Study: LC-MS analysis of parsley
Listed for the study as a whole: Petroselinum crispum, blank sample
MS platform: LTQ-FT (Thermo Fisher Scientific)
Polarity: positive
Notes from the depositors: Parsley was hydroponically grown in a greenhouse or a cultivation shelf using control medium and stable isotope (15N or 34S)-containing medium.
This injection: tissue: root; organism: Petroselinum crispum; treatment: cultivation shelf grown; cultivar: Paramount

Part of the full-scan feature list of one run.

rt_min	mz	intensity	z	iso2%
38.19	614.3355	3.1e4	-	-
38.23	522.2177	1.1e5	1	-
38.23	570.2175	1.0e5	1	5
38.23	373.1279	2.9e4	1	-
38.33	851.4122	2.9e4	1	-
38.44	614.3012	3.0e4	-	-
38.54	520.2019	9.3e4	1	-
38.58	614.3217	3.5e4	-	-
38.58	552.8880	3.0e4	-	-
38.61	676.2419	5.8e4	-	-
38.68	462.1424	6.2e4	1	6
38.68	614.2987	3.2e4	-	-
38.71	681.2496	8.2e4	1	6
38.75	614.3118	3.0e4	-	-
38.89	499.2381	3.3e4	1	-
38.96	813.2077	8.2e4	1	14
38.96	171.0757	2.9e4	-	-
39.03	480.2434	4.1e4	1	-
39.03	463.2169	3.4e4	1	-
39.03	552.8953	3.2e4	-	-
39.06	683.2652	3.2e4	1	-
39.10	589.2598	9.2e4	1	6
39.10	614.3271	3.8e4	-	-
39.10	691.1141	3.3e4	-	-
39.17	614.3342	3.4e4	-	-
39.17	552.9026	2.9e4	-	-
39.20	727.1713	9.3e4	1	11
39.20	691.1241	3.0e4	-	-
39.27	681.2291	6.1e4	1	-
39.37	614.3194	3.5e4	-	-
39.41	679.2003	4.7e4	1	-
39.41	552.8874	3.4e4	-	-
39.51	691.1008	3.3e4	-	-
39.54	800.2824	7.4e4	1	11
39.54	600.2584	3.2e4	1	-
39.58	486.1606	4.0e4	-	-
39.61	465.2330	5.5e4	1	-
39.65	482.2595	5.8e4	1	-
39.65	614.2926	3.9e4	-	-
39.65	868.3239	3.2e4	1	15
39.65	552.8651	3.2e4	-	-
39.68	833.2866	8.4e4	1	19
39.68	571.2231	8.1e4	1	-
39.72	359.1334	8.5e4	1	-
39.72	600.1921	6.0e4	1	-
39.72	1034.4240	5.6e4	1	15
39.72	614.2817	5.0e4	-	-
39.72	583.1657	4.7e4	1	-
39.72	552.8554	4.6e4	-	-
39.72	1046.4091	4.4e4	1	-
39.72	691.0677	4.2e4	-	-
39.72	588.2497	4.2e4	-	-
39.72	341.1382	3.5e4	1	-
39.72	521.1864	3.1e4	1	-
39.72	531.1838	2.9e4	1	-
39.72	547.1575	2.9e4	1	-
39.75	614.3024	4.8e4	-	-
39.75	552.8750	4.0e4	-	-
39.75	691.0849	3.8e4	-	-
39.89	562.1765	5.7e4	1	-
39.89	404.1184	3.5e4	1	-
39.89	499.2383	3.3e4	1	-
39.92	614.3118	3.7e4	-	-
39.92	552.8823	3.0e4	-	-
39.96	885.3971	3.4e4	1	-
39.96	691.1000	3.3e4	-	-
40.03	614.3215	3.5e4	-	-
40.03	691.1080	3.2e4	-	-
40.06	522.2177	1.3e5	1	-
40.06	540.2072	1.0e5	1	5
40.06	783.2549	6.5e4	1	-
40.06	373.1280	4.2e4	1	-
40.10	614.3022	4.0e4	-	-
40.13	552.8909	3.1e4	-	-
40.16	608.2183	6.0e4	1	-
40.16	757.2185	4.1e4	1	13
40.16	642.2390	3.2e4	1	-
40.16	482.2593	3.1e4	1	-
40.20	607.2014	3.9e4	-	-
40.23	363.1647	6.9e4	1	-
40.23	783.1608	5.7e4	1	13
40.23	728.2393	3.2e4	1	-
40.27	377.2068	5.1e4	1	-
40.27	614.2891	3.1e4	-	-
40.44	656.2181	4.2e4	1	28
40.44	614.2753	2.9e4	-	-
40.48	606.2025	6.6e4	-	-
40.51	600.2580	4.8e4	1	9
40.51	511.2383	3.1e4	1	-
40.58	430.1340	6.0e4	1	-
40.58	413.1076	5.2e4	1	-
40.62	813.1726	4.2e4	1	10
40.69	443.1480	7.8e4	1	-
40.76	551.2120	2.9e4	-	-
40.79	602.2075	7.4e4	1	-
40.83	471.1129	5.5e4	1	-
40.86	614.3266	3.2e4	-	-
40.90	434.2017	4.7e4	1	-
40.90	642.2390	3.2e4	-	-
40.93	488.1396	2.9e4	-	-
40.97	482.2593	3.7e4	1	-
41.00	465.2327	3.5e4	1	-
41.00	614.3407	3.0e4	-	-
41.04	614.3036	3.2e4	-	-
41.07	530.1866	3.1e4	1	-
41.14	614.3226	3.3e4	-	-
41.14	691.0941	3.2e4	-	-
41.14	552.8811	2.9e4	-	-
41.17	573.1579	4.9e4	1	-
41.17	614.3116	3.6e4	-	-
41.21	557.1839	6.1e4	1	-
41.21	580.2600	3.7e4	1	-
41.21	924.3347	3.5e4	1	-
41.28	502.1554	3.4e4	-	-
41.28	552.8598	3.1e4	-	-
41.28	355.1023	2.9e4	-	-
41.28	345.1694	2.9e4	1	-
41.31	614.2983	5.0e4	-	-
41.31	729.2235	4.0e4	1	10
41.31	363.1798	3.4e4	1	-
41.31	525.2331	2.9e4	1	-
41.35	542.2594	1.3e5	1	4
41.35	652.2081	1.1e5	-	-
41.35	552.8676	4.0e4	-	-
41.35	691.0831	4.0e4	-	-
41.41	614.2908	3.8e4	-	-
41.41	484.2749	3.7e4	1	-
41.45	635.1815	3.2e4	-	-
41.45	484.3015	3.1e4	1	-
41.45	653.2114	2.9e4	-	-
41.48	480.2437	4.3e4	1	-
41.48	548.1430	3.6e4	1	-
41.48	463.2171	2.9e4	1	16
41.52	508.2022	1.3e5	1	5
41.52	491.1756	1.2e5	1	-
41.52	552.8380	3.1e4	-	-
41.55	498.1967	1.3e5	1	-
41.55	614.2630	3.9e4	-	-
41.55	463.1596	3.3e4	1	-
41.55	691.0437	3.2e4	-	-
41.59	490.2280	3.7e4	1	-
41.66	512.2336	6.6e4	1	-
41.66	459.1858	3.8e4	1	-
41.69	449.1650	3.8e4	1	-
41.69	442.1706	3.2e4	1	-
41.73	542.2441	4.7e4	1	-
41.76	466.1916	4.5e4	1	-
41.76	614.2923	3.7e4	-	-
41.76	940.4625	3.2e4	1	-
41.80	614.2818	4.3e4	-	-
41.80	552.8620	3.7e4	-	-
41.86	608.2184	4.4e4	-	-
41.90	540.1710	5.4e4	1	-
41.90	401.1805	4.9e4	1	-
41.90	614.3029	3.6e4	-	-
41.90	445.1338	3.4e4	-	-
41.90	552.8767	3.3e4	-	-
41.90	691.0889	3.3e4	-	-
41.96	519.1858	8.4e4	1	-
41.96	554.2231	3.2e4	-	-
42.00	473.1651	7.3e4	1	-
42.03	550.2128	5.8e4	1	-
42.06	411.1396	3.2e4	-	-
42.17	614.2852	3.3e4	-	-
42.34	333.0966	1.0e5	1	-
42.34	537.1964	5.7e4	1	-
42.34	480.2437	4.9e4	1	-
42.34	572.2334	4.2e4	1	-
42.37	552.8668	2.9e4	-	-
42.44	626.2454	4.0e4	1	-
42.50	523.1807	1.2e5	1	-
42.50	702.2602	7.8e4	1	8
42.50	449.2379	5.7e4	1	-
42.57	565.1549	3.8e4	1	-
42.57	562.2129	3.5e4	1	-
42.60	614.3004	4.1e4	-	-
42.60	707.2660	3.4e4	1	-
42.67	404.1550	3.5e4	-	-
42.67	341.1374	2.9e4	-	-
42.70	369.1179	4.7e4	1	-
42.70	691.0787	3.6e4	-	-
42.70	853.3616	3.4e4	1	-
42.70	690.2393	3.3e4	-	-
42.76	608.2188	1.1e5	1	7
42.87	341.1383	1.4e5	1	-
42.87	614.3078	5.7e4	-	-
42.87	552.8783	5.2e4	-	-
42.87	1023.3872	4.2e4	1	-
42.87	502.6190	3.6e4	-	-
42.87	789.8186	3.1e4	-	-
42.87	861.3341	3.1e4	1	-
42.90	669.2697	1.1e5	1	11
42.90	323.1278	7.4e4	1	-
42.90	681.2700	4.7e4	1	-
42.93	614.2975	5.7e4	-	-
42.93	552.8696	5.1e4	-	-
42.93	516.2012	5.0e4	1	-
42.93	691.0806	4.9e4	-	-
42.96	1158.4252	8.9e4	1	20
42.96	1123.3893	3.6e4	1	-
42.96	665.2445	3.2e4	-	-
42.96	502.6115	3.1e4	-	-
42.96	789.8078	3.1e4	-	-
43.03	659.1586	6.3e4	1	-
43.03	1258.4273	3.7e4	1	-
43.03	552.8828	3.3e4	-	-
43.03	608.2740	3.2e4	1	-
43.03	690.2398	3.0e4	1	-
43.06	643.1846	1.1e5	1	6
43.06	675.1222	2.9e4	1	-
43.10	734.2291	7.8e4	1	-
43.16	595.1655	1.2e5	1	5
43.23	620.2926	5.7e4	1	-
43.37	517.1704	5.9e4	1	-
43.41	691.2597	7.5e4	-	-
43.41	614.2911	3.3e4	-	-
43.44	492.2076	3.9e4	1	-
43.44	691.1221	3.2e4	-	-
43.47	671.2336	7.0e4	1	-
43.51	850.3133	1.0e5	1	14
43.51	675.1222	3.3e4	1	-
43.51	691.1008	3.1e4	-	-
43.54	643.1846	1.2e5	1	7
43.54	459.1496	1.1e5	1	-
43.54	1258.4264	5.5e4	1	23
43.54	614.3173	4.0e4	-	-
43.54	666.2604	3.4e4	1	-
43.54	588.1924	3.0e4	1	-
43.57	659.1587	6.0e4	1	-
43.57	614.3266	3.9e4	-	-
43.57	552.8961	3.2e4	-	-
43.57	682.2558	3.1e4	-	-
43.70	409.1492	4.4e4	1	-
43.70	554.2233	3.5e4	1	-
43.70	277.0817	3.4e4	-	-
43.78	552.2075	5.3e4	1	-
43.78	482.2594	5.3e4	1	-
43.78	459.1793	3.7e4	1	-
43.78	643.2595	3.1e4	1	-
43.82	688.2443	1.4e5	1	7
43.82	625.1760	5.0e4	1	-
43.82	699.2647	4.2e4	-	-
43.82	465.2328	3.8e4	1	-
43.82	373.1280	3.2e4	1	-
43.82	691.0998	3.0e4	-	-
43.85	769.3175	1.2e5	1	11
43.85	787.3276	8.3e4	1	10
43.89	516.2009	4.2e4	1	-
43.89	581.1500	3.0e4	1	-
43.92	277.0818	4.1e4	-	-
44.03	696.3853	5.5e4	2	-
44.14	727.2075	8.9e4	1	12
44.14	611.2333	5.2e4	1	-
44.21	694.2185	9.8e4	1	-
44.49	505.2641	3.7e4	1	-
44.56	470.1654	1.0e5	1	-
44.56	453.1389	5.8e4	1	-
44.56	648.2131	5.0e4	1	-
44.56	313.0916	4.4e4	1	-
44.56	331.1021	4.2e4	1	-
44.56	605.1861	2.9e4	1	-
44.62	511.1445	7.4e4	1	-
44.73	567.1705	6.7e4	1	-
44.73	433.1127	5.3e4	1	-
44.73	626.2075	4.9e4	1	-
44.73	781.2481	4.0e4	1	-
44.76	543.1706	4.0e4	1	-
44.83	580.2238	4.8e4	1	-
44.86	1037.3665	3.0e4	1	-
44.93	450.1970	6.6e4	-	-
44.96	433.1704	1.2e5	1	-
44.96	636.2138	5.4e4	1	-
44.99	552.8959	4.5e4	-	-
44.99	1139.3681	4.4e4	1	28
44.99	691.1139	4.4e4	-	-
45.02	836.2464	1.0e5	-	-
45.02	1430.4286	6.9e4	1	28
45.02	745.1589	5.9e4	1	8
45.02	430.1343	5.7e4	1	-
45.02	461.0926	5.0e4	1	-
45.02	413.1079	4.7e4	1	-
45.02	761.1231	4.5e4	-	-
45.02	745.1709	4.0e4	1	-
45.02	875.3135	3.0e4	1	-
45.05	993.2222	6.6e4	1	11
45.05	689.1931	5.9e4	1	9
45.05	768.2565	4.9e4	1	11
45.05	748.2299	2.9e4	1	-
45.09	471.1499	1.0e5	1	-
45.09	459.1498	9.6e4	1	-
45.09	614.3101	4.2e4	-	-
45.09	552.8817	3.5e4	-	-
45.09	307.1023	3.5e4	-	-
45.09	691.1013	3.4e4	-	-
45.12	837.2502	4.1e4	1	-
45.12	651.1560	3.5e4	1	-
45.12	760.1153	3.1e4	-	-
45.15	488.1766	9.0e4	1	-
45.15	667.1512	4.7e4	1	-
45.18	409.1494	8.2e4	1	-
45.28	589.1922	1.1e5	1	-
45.28	1271.3542	8.0e4	1	28
45.28	598.2501	7.0e4	1	-
45.28	271.0585	6.1e4	-	-
45.28	614.3286	5.5e4	-	-
45.28	624.2296	5.4e4	-	-
45.28	502.6366	3.1e4	-	-
45.28	789.8418	2.9e4	-	-
45.31	1145.3760	9.8e4	1	25
45.31	1171.3539	4.4e4	1	-
45.38	1120.6123	5.5e4	-	-
45.38	1122.3607	4.3e4	-	-
45.38	1127.6367	4.0e4	-	-
45.38	1353.9952	2.9e4	-	-
45.41	1130.2413	1.3e5	-	-
45.41	614.3366	8.6e4	-	-
45.41	552.9038	7.3e4	-	-
45.41	1412.8867	5.1e4	1	-
45.41	502.6417	5.0e4	-	-
45.41	394.9335	4.2e4	-	-
45.41	563.8348	3.5e4	-	-
45.41	113.0334	3.5e4	-	-
45.41	839.1644	3.4e4	-	-
45.41	566.1288	3.4e4	1	-
45.41	1129.3632	3.2e4	1	-
45.41	1105.7805	3.0e4	-	-
45.44	614.3458	8.7e4	-	-
45.44	552.9149	7.6e4	-	-
45.44	562.9525	7.4e4	-	-
45.44	502.6516	4.7e4	-	-
45.44	1382.2246	4.0e4	-	-
45.44	394.9409	3.6e4	-	-
45.44	368.6131	2.9e4	-	-
45.44	845.0775	2.9e4	-	-
45.44	481.7788	2.9e4	-	-
45.47	691.1302	7.3e4	-	-
45.47	789.8543	4.0e4	-	-
45.47	614.3553	3.0e4	-	-
45.50	1411.3820	6.4e4	2	-
45.50	1129.1883	5.4e4	1	51
45.50	1125.8721	3.9e4	-	-
45.54	514.1859	4.8e4	1	-
45.54	481.1345	4.1e4	-	-
45.54	113.0334	3.8e4	-	-
45.57	1412.3853	6.8e4	-	-
45.57	1131.2440	5.0e4	1	-
45.60	1133.3194	5.0e4	-	-
45.63	552.8872	6.1e4	-	-
45.63	502.6264	3.6e4	-	-
45.63	1382.1576	3.5e4	-	-
45.67	614.3128	6.4e4	-	-
45.67	691.0978	5.7e4	-	-
45.67	681.1671	4.5e4	1	-
45.67	789.8219	3.4e4	-	-
45.70	552.8798	4.8e4	-	-
45.70	502.6182	2.9e4	-	-
45.73	993.2886	9.8e4	1	19
45.77	1145.3750	8.5e4	1	-
45.77	581.2234	2.9e4	1	-
45.80	598.2499	6.1e4	1	-
45.80	552.8967	3.5e4	-	-
45.83	429.1392	8.8e4	1	-
45.83	614.3402	4.1e4	-	-
45.83	552.9070	3.5e4	-	-
45.87	691.1284	3.5e4	-	-
45.90	446.1658	8.8e4	1	-
45.99	476.1763	8.5e4	1	-
45.99	1023.2989	2.9e4	1	-
46.02	552.8792	3.4e4	-	-
46.02	693.2772	2.9e4	1	-
46.06	459.1497	5.9e4	1	-
46.06	514.1854	5.2e4	1	-
46.12	301.0706	5.4e4	1	-
46.12	722.3236	4.6e4	1	-
46.12	552.8851	3.6e4	-	-
46.12	573.2544	3.0e4	-	-
46.16	612.2503	2.8e4	1	-
46.29	540.1935	4.3e4	2	-
46.29	614.2875	4.0e4	-	-
46.35	667.1510	6.3e4	1	6
46.35	813.2087	3.5e4	1	-
46.35	641.2235	2.9e4	-	-
46.39	691.1048	3.5e4	-	-
46.43	614.3257	4.5e4	-	-
46.46	711.2278	2.9e4	1	-
46.50	623.2129	7.5e4	1	6
46.50	691.0944	3.8e4	-	-
46.50	635.2131	3.2e4	1	-
46.53	301.0707	9.2e4	1	-
46.53	1265.3964	3.8e4	1	34
46.56	614.2952	6.0e4	-	-
46.56	552.8679	5.2e4	-	-
46.56	691.0798	5.0e4	-	-
46.62	614.2826	3.5e4	-	-
46.62	691.0649	3.1e4	-	-
46.62	552.8558	3.1e4	-	-
46.72	498.2547	7.0e4	1	-
46.72	481.2281	3.2e4	1	-
46.75	519.1862	5.5e4	1	-
46.75	357.1332	3.7e4	1	-
